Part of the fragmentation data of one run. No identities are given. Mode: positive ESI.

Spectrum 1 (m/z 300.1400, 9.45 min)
| Mass | RelativeIntensity |
| ---: | ---: |
| 106.0915 | 269 |
| 129.1699 | 305 |
| 214.9583 | 305 |
| 240.0840 | 1202 |
| 240.9913 | 779 |
| 258.8153 | 377 |
| 264.2907 | 296 |
| 272.3077 | 303 |
| 282.2141 | 3374 |
| 283.2292 | 10000 |

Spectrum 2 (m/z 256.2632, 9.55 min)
| Mass | RelativeIntensity |
| ---: | ---: |
| 111.1324 | 511 |
| 116.0568 | 1043 |
| 133.0223 | 465 |
| 137.1119 | 592 |
| 144.1704 | 996 |
| 172.2228 | 844 |
| 179.1851 | 701 |
| 182.0917 | 505 |
| 195.2422 | 436 |
| 196.1088 | 645 |
| 203.1711 | 3930 |
| 214.1073 | 729 |
| 215.1754 | 603 |
| 218.1959 | 448 |
| 221.1913 | 10000 |
| 238.1910 | 3626 |
| 239.2727 | 9166 |
| 240.1154 | 694 |

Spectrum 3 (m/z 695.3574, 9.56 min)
| Mass | RelativeIntensity |
| ---: | ---: |
| 124.9998 | 205 |
| 184.0733 | 10000 |
| 185.0769 | 1440 |
| 457.1926 | 913 |
| 637.3056 | 1205 |

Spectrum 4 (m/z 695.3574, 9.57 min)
| Mass | RelativeIntensity |
| ---: | ---: |
| 184.0399 | 10000 |
| 185.0587 | 1345 |
| 365.0909 | 737 |
| 457.2525 | 706 |
| 577.2120 | 476 |
| 610.2520 | 1176 |
| 621.2261 | 752 |
| 632.2569 | 702 |
| 635.2487 | 1581 |
| 636.6730 | 926 |
| 637.4837 | 2426 |
| 651.3312 | 482 |
| 657.4681 | 707 |
| 659.3423 | 879 |
| 665.0652 | 490 |
| 676.9462 | 750 |
| 677.6196 | 2129 |
| 678.5599 | 579 |

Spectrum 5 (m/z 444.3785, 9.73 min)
| Mass | RelativeIntensity |
| ---: | ---: |
| 149.1077 | 900 |
| 218.1281 | 653 |
| 234.2541 | 649 |
| 257.0952 | 1462 |
| 286.3076 | 1138 |
| 293.2505 | 847 |
| 297.3498 | 714 |
| 332.3763 | 847 |
| 354.1895 | 507 |
| 358.9549 | 867 |
| 359.8231 | 771 |
| 385.1527 | 595 |
| 408.4894 | 1758 |
| 409.3265 | 1265 |
| 417.0721 | 1114 |
| 426.2445 | 2932 |
| 427.2893 | 5117 |
| 444.3720 | 10000 |

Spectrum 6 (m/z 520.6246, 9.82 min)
| Mass | RelativeIntensity |
| ---: | ---: |
| 186.2104 | 313 |
| 282.1938 | 690 |
| 309.3687 | 488 |
| 371.1088 | 262 |
| 436.0775 | 328 |
| 445.4453 | 366 |
| 459.7369 | 501 |
| 463.3691 | 640 |
| 477.4199 | 473 |
| 484.3080 | 677 |
| 485.3297 | 733 |
| 492.5287 | 578 |
| 501.8282 | 786 |
| 503.3893 | 10000 |
| 504.1788 | 270 |
| 509.1925 | 378 |
| 511.9037 | 1663 |
| 514.9595 | 490 |

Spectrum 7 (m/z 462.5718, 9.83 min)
| Mass | RelativeIntensity |
| ---: | ---: |
| 143.0874 | 3210 |
| 145.0284 | 8506 |
| 146.0467 | 410 |
| 161.9272 | 314 |
| 402.3068 | 265 |
| 430.5251 | 6538 |
| 443.7562 | 251 |
| 444.6814 | 1488 |
| 445.5207 | 10000 |

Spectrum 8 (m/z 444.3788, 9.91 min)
| Mass | RelativeIntensity |
| ---: | ---: |
| 114.0960 | 1378 |
| 325.3957 | 4678 |
| 337.0707 | 823 |
| 358.1365 | 1349 |
| 359.1769 | 1334 |
| 360.2987 | 840 |
| 383.9517 | 1569 |
| 385.3532 | 1031 |
| 386.1970 | 1576 |
| 387.3134 | 2190 |
| 403.4228 | 1592 |
| 408.9135 | 1292 |
| 413.2643 | 895 |
| 426.2205 | 2006 |
| 427.3018 | 4500 |
| 429.2776 | 807 |
| 438.8284 | 1346 |
| 444.3755 | 10000 |

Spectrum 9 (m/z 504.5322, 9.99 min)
| Mass | RelativeIntensity |
| ---: | ---: |
| 185.0419 | 4351 |
| 504.5327 | 10000 |

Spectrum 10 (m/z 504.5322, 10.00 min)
| Mass | RelativeIntensity |
| ---: | ---: |
| 185.0028 | 10000 |
| 186.0723 | 283 |
| 341.3725 | 200 |
| 446.3756 | 380 |
| 487.2991 | 1410 |

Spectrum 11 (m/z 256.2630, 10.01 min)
| Mass | RelativeIntensity |
| ---: | ---: |
| 69.0311 | 771 |
| 102.0130 | 3012 |
| 116.1531 | 1557 |
| 130.1566 | 830 |
| 135.1587 | 1309 |
| 158.1867 | 697 |
| 163.1877 | 907 |
| 178.0414 | 966 |
| 196.1604 | 1869 |
| 203.2466 | 2706 |
| 213.9875 | 1764 |
| 214.8910 | 1728 |
| 218.0493 | 1774 |
| 221.2297 | 6044 |
| 226.1071 | 734 |
| 237.1296 | 1019 |
| 238.2723 | 5589 |
| 239.1862 | 10000 |

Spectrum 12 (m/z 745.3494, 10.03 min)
| Mass | RelativeIntensity |
| ---: | ---: |
| 92.0475 | 212 |
| 92.0578 | 220 |
| 127.0902 | 256 |
| 133.0859 | 641 |
| 159.0806 | 428 |
| 184.0732 | 10000 |
| 185.0770 | 618 |
| 209.7661 | 234 |
| 246.8316 | 229 |
| 387.1493 | 405 |
| 425.9714 | 247 |
| 575.1719 | 634 |
| 600.7205 | 239 |
| 631.2327 | 2469 |
| 681.0598 | 263 |
| 687.2963 | 1586 |
| 707.4976 | 256 |
| 719.1986 | 264 |

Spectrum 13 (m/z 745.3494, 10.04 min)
| Mass | RelativeIntensity |
| ---: | ---: |
| 184.0075 | 1221 |
| 685.4144 | 809 |
| 687.3007 | 10000 |
| 689.2990 | 1492 |
| 701.2641 | 216 |
| 712.4255 | 212 |
| 726.8691 | 558 |
| 727.5396 | 2091 |
| 728.6795 | 1654 |

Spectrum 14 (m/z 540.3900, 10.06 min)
| Mass | RelativeIntensity |
| ---: | ---: |
| 184.0459 | 2242 |
| 185.0371 | 878 |
| 186.0521 | 452 |
| 520.4636 | 385 |
| 521.4409 | 3757 |
| 522.4033 | 10000 |
| 523.3936 | 337 |

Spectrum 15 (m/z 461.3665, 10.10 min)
| Mass | RelativeIntensity |
| ---: | ---: |
| 133.0841 | 287 |
| 134.0903 | 340 |
| 136.1060 | 413 |
| 162.1106 | 1932 |
| 163.0949 | 447 |
| 163.1168 | 6528 |
| 164.1007 | 403 |
| 190.1056 | 313 |
| 191.1119 | 874 |
| 192.0958 | 453 |
| 204.0990 | 551 |
| 205.1053 | 10000 |
| 206.1113 | 9453 |
| 223.1380 | 6372 |
| 400.3402 | 546 |
| 401.3464 | 2058 |
| 442.3512 | 277 |
| 443.3614 | 322 |

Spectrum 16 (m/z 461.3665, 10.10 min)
| Mass | RelativeIntensity |
| ---: | ---: |
| 163.1459 | 318 |
| 204.1407 | 215 |
| 205.1117 | 2183 |
| 206.1124 | 1724 |
| 222.1463 | 710 |
| 223.1143 | 10000 |
| 400.3493 | 687 |
| 401.3425 | 1942 |
| 428.3806 | 2546 |
| 429.3293 | 6758 |
| 442.3637 | 1145 |
| 443.3636 | 1683 |

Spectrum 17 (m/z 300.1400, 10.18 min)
| Mass | RelativeIntensity |
| ---: | ---: |
| 168.2098 | 947 |
| 203.1985 | 1156 |
| 213.9445 | 471 |
| 214.8072 | 406 |
| 223.2370 | 956 |
| 227.2550 | 848 |
| 232.2020 | 575 |
| 240.2044 | 1461 |
| 241.0724 | 877 |
| 242.0937 | 501 |
| 242.9615 | 676 |
| 254.2799 | 558 |
| 258.1809 | 1156 |
| 258.8923 | 580 |
| 265.1000 | 730 |
| 272.2867 | 1287 |
| 282.3208 | 8396 |
| 283.2421 | 10000 |

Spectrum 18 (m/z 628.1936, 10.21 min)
| Mass | RelativeIntensity |
| ---: | ---: |
| 223.0670 | 4834 |
| 355.1104 | 1487 |
| 371.0298 | 6794 |
| 383.3655 | 954 |
| 388.8468 | 880 |
| 415.4192 | 2867 |
| 445.0870 | 3158 |
| 526.9945 | 907 |
| 543.2479 | 2266 |
| 559.1238 | 1492 |
| 568.2882 | 2675 |
| 570.4619 | 2236 |
| 584.1277 | 1048 |
| 590.4757 | 1328 |
| 592.7515 | 2887 |
| 593.6284 | 2183 |
| 610.1634 | 5219 |
| 611.4720 | 10000 |

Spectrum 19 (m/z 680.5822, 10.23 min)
| Mass | RelativeIntensity |
| ---: | ---: |
| 560.4318 | 778 |
| 562.3033 | 229 |
| 595.1696 | 513 |
| 596.0590 | 639 |
| 620.4412 | 600 |
| 621.5162 | 972 |
| 622.5275 | 10000 |
| 623.2031 | 876 |
| 624.3349 | 327 |
| 636.2850 | 265 |
| 644.3324 | 460 |
| 645.1702 | 350 |
| 662.4702 | 1364 |
| 663.5052 | 2004 |

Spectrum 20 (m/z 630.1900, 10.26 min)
| Mass | RelativeIntensity |
| ---: | ---: |
| 341.2082 | 3164 |
| 371.2112 | 5514 |
| 372.1445 | 6846 |
| 373.0820 | 9891 |
| 396.3852 | 2973 |
| 400.9494 | 3162 |
| 447.1946 | 10000 |
| 510.5374 | 3176 |
| 545.2116 | 7111 |
| 567.3602 | 5576 |
| 570.1291 | 8653 |
| 571.0287 | 3150 |
| 592.2083 | 4120 |
| 594.4434 | 4548 |
| 595.2691 | 8030 |
| 602.9740 | 4420 |
| 611.6100 | 5471 |
| 612.5328 | 4478 |

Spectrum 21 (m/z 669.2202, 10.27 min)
| Mass | RelativeIntensity |
| ---: | ---: |
| 181.0262 | 1626 |
| 189.0310 | 279 |
| 227.0475 | 222 |
| 245.0940 | 650 |
| 283.1095 | 1206 |
| 295.1081 | 261 |
| 313.1198 | 2382 |
| 339.1727 | 266 |
| 353.1859 | 230 |
| 369.1824 | 10000 |
| 501.1414 | 379 |
| 557.2064 | 5215 |
| 613.2686 | 8936 |

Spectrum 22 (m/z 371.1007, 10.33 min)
| Mass | RelativeIntensity |
| ---: | ---: |
| 90.1177 | 213 |
| 106.0858 | 434 |
| 133.0860 | 643 |
| 133.1283 | 372 |
| 149.0449 | 746 |
| 160.1321 | 219 |
| 223.0652 | 260 |
| 244.8031 | 202 |
| 266.9991 | 9904 |
| 268.9781 | 368 |
| 281.0515 | 1272 |
| 285.0097 | 9260 |
| 299.0602 | 469 |
| 310.3068 | 261 |
| 311.2942 | 1366 |
| 312.3000 | 238 |
| 355.0701 | 10000 |

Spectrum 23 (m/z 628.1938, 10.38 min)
| Mass | RelativeIntensity |
| ---: | ---: |
| 184.0455 | 3710 |
| 223.1127 | 1032 |
| 371.2078 | 3401 |
| 415.1978 | 2467 |
| 508.4221 | 809 |
| 522.6393 | 920 |
| 543.0297 | 2954 |
| 568.0344 | 3507 |
| 569.1093 | 1468 |
| 570.2995 | 1978 |
| 590.4498 | 870 |
| 591.9583 | 895 |
| 593.1185 | 2560 |
| 595.7761 | 792 |
| 608.0065 | 797 |
| 610.5318 | 4861 |
| 611.5529 | 10000 |
| 619.3654 | 1540 |

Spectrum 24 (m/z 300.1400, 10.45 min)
| Mass | RelativeIntensity |
| ---: | ---: |
| 83.0470 | 344 |
| 100.0255 | 409 |
| 168.1472 | 618 |
| 189.0998 | 1326 |
| 199.1864 | 365 |
| 207.1310 | 504 |
| 214.9298 | 625 |
| 225.2820 | 601 |
| 240.0923 | 943 |
| 241.0866 | 1401 |
| 242.1711 | 661 |
| 243.1289 | 764 |
| 255.2713 | 616 |
| 258.0966 | 697 |
| 263.8867 | 336 |
| 267.0826 | 467 |
| 282.3419 | 4882 |
| 283.2694 | 10000 |

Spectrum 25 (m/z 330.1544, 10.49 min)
| Mass | RelativeIntensity |
| ---: | ---: |
| 130.0966 | 1859 |
| 145.0782 | 2111 |
| 186.0868 | 9748 |
| 187.0979 | 1220 |
| 197.0586 | 1105 |
| 207.1248 | 4138 |
| 244.2173 | 1160 |
| 255.2124 | 1438 |
| 256.3215 | 1206 |
| 258.0798 | 3193 |
| 268.3107 | 5807 |
| 270.0302 | 9625 |
| 271.0598 | 2306 |
| 272.1451 | 2655 |
| 273.0720 | 1436 |
| 288.1175 | 1279 |
| 312.2630 | 10000 |
| 313.2905 | 5578 |

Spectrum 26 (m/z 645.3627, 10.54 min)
| Mass | RelativeIntensity |
| ---: | ---: |
| 133.0854 | 649 |
| 137.0798 | 305 |
| 198.9924 | 1523 |
| 264.8592 | 340 |
| 275.0217 | 541 |
| 321.0511 | 474 |
| 331.0857 | 6088 |
| 381.3864 | 595 |
| 387.1482 | 5666 |
| 461.3005 | 659 |
| 500.3225 | 436 |
| 505.0947 | 2874 |
| 525.5939 | 307 |
| 533.1239 | 1134 |
| 561.1563 | 10000 |
| 572.7396 | 381 |
| 589.1876 | 6066 |
| 617.2209 | 1513 |

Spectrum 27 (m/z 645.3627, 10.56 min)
| Mass | RelativeIntensity |
| ---: | ---: |
| 387.1549 | 1390 |
| 460.1796 | 343 |
| 492.4030 | 551 |
| 557.4803 | 307 |
| 560.1382 | 787 |
| 561.1226 | 933 |
| 562.8862 | 366 |
| 585.0972 | 823 |
| 587.1822 | 2145 |
| 587.9913 | 594 |
| 589.1345 | 10000 |
| 590.1601 | 376 |
| 601.2937 | 458 |
| 609.2857 | 805 |
| 617.2297 | 1003 |
| 627.4596 | 1641 |
| 628.4409 | 2419 |
| 636.9998 | 418 |

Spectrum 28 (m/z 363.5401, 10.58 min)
| Mass | RelativeIntensity |
| ---: | ---: |
| 90.1259 | 10000 |
| 99.9877 | 1993 |
| 107.9778 | 2047 |
| 170.8278 | 2534 |
| 206.0738 | 2113 |
| 238.2130 | 2390 |
| 242.1855 | 1962 |
| 324.9689 | 1978 |
| 325.6562 | 2386 |
| 331.3905 | 1902 |
| 342.4228 | 1787 |

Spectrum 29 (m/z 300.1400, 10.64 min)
| Mass | RelativeIntensity |
| ---: | ---: |
| 133.0926 | 550 |
| 159.0145 | 587 |
| 185.1948 | 959 |
| 199.1730 | 1144 |
| 203.1998 | 700 |
| 225.0624 | 753 |
| 229.1196 | 568 |
| 240.2279 | 3173 |
| 240.9729 | 1068 |
| 241.9974 | 1106 |
| 245.0026 | 870 |
| 254.1498 | 648 |
| 255.1303 | 726 |
| 271.1015 | 664 |
| 272.1895 | 736 |
| 282.3297 | 4459 |
| 283.2242 | 10000 |
| 283.9461 | 1302 |

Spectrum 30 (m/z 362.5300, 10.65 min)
| Mass | RelativeIntensity |
| ---: | ---: |
| 120.9584 | 2464 |
| 173.1982 | 2642 |
| 204.9393 | 5213 |
| 211.0750 | 9044 |
| 212.0788 | 10000 |
| 306.1258 | 4243 |
| 326.9861 | 2345 |

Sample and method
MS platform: LTQ Velos ETD
Run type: pooled QC
Method: lipidomics LC-MS/MS positive mode
Data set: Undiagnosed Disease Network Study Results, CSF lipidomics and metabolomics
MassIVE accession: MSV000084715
